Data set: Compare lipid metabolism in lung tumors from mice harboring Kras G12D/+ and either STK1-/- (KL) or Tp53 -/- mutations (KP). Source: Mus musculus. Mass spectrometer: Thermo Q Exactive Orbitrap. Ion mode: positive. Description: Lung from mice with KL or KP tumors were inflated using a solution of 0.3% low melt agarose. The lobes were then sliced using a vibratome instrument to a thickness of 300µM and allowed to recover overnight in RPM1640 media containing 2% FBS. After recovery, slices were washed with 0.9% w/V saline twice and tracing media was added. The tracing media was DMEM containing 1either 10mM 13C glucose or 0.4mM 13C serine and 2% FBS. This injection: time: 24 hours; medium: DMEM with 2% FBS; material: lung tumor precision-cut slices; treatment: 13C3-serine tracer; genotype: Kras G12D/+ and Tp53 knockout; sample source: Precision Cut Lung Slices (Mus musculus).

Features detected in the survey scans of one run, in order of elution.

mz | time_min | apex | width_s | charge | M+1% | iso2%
696.577 | 13.19 | 1.3e6 | 16 | - | - | -
880.736 | 13.19 | 1.2e6 | 13 | - | - | -
1177.830 | 13.19 | 7.6e5 | 4 | 1 | 70 | -
722.681 | 13.20 | 5.1e6 | 19 | 1 | 51 | -
673.592 | 13.20 | 1.7e6 | 16 | - | - | -
872.617 | 13.20 | 1.1e6 | 6 | 1 | 56 | -
843.657 | 13.20 | 7.3e5 | 9 | - | - | -
765.680 | 13.20 | 7.3e5 | 11 | - | - | -
974.751 | 13.20 | 1.5e6 | 4 | 1 | 58 | 65
1341.898 | 13.20 | 9.2e5 | 4 | 1 | 87 | -
697.616 | 13.20 | 7.8e5 | 4 | - | - | -
940.833 | 13.20 | 6.7e5 | 14 | - | - | -
979.853 | 13.20 | 6.7e5 | 16 | - | - | -
588.571 | 13.20 | 6.6e5 | 4 | - | - | -
802.573 | 13.21 | 1.6e6 | 7 | 1 | 51 | -
959.865 | 13.21 | 1.1e6 | 22 | - | - | -
1004.864 | 13.21 | 9.3e5 | 17 | - | - | -
919.844 | 13.21 | 6.2e5 | 13 | - | - | -
914.663 | 13.22 | 3.5e6 | 6 | 1 | 63 | 23
589.556 | 13.22 | 1.1e6 | 7 | - | - | -
938.724 | 13.22 | 8.6e5 | 8 | 1 | 69 | -
898.654 | 13.22 | 8.1e5 | 5 | - | - | -
827.662 | 13.22 | 7.8e5 | 10 | - | - | -
665.511 | 13.23 | 3.7e6 | 6 | 1 | 41 | -
806.607 | 13.23 | 2.4e6 | 7 | - | - | -
620.597 | 13.23 | 2.0e6 | 5 | - | - | -
696.614 | 13.23 | 1.5e6 | 5 | - | - | -
820.739 | 13.23 | 8.0e5 | 15 | - | - | -
862.809 | 13.23 | 7.0e5 | 19 | - | - | -
943.809 | 13.23 | 6.8e5 | 8 | - | - | -
1282.350 | 13.23 | 6.5e5 | 10 | - | - | -
1276.354 | 13.24 | 3.4e6 | 10 | - | - | -
621.601 | 13.24 | 1.4e6 | 6 | - | - | -
724.687 | 13.24 | 9.5e5 | 15 | - | - | -
698.630 | 13.24 | 9.0e5 | 5 | - | - | -
701.252 | 13.24 | 8.4e5 | 4 | - | - | -
751.631 | 13.24 | 8.3e5 | 7 | - | - | -
836.543 | 13.24 | 8.1e5 | 35 | - | - | -
625.519 | 13.26 | 5.5e6 | 5 | 1 | 42 | -
598.540 | 13.26 | 2.7e6 | 8 | - | - | -
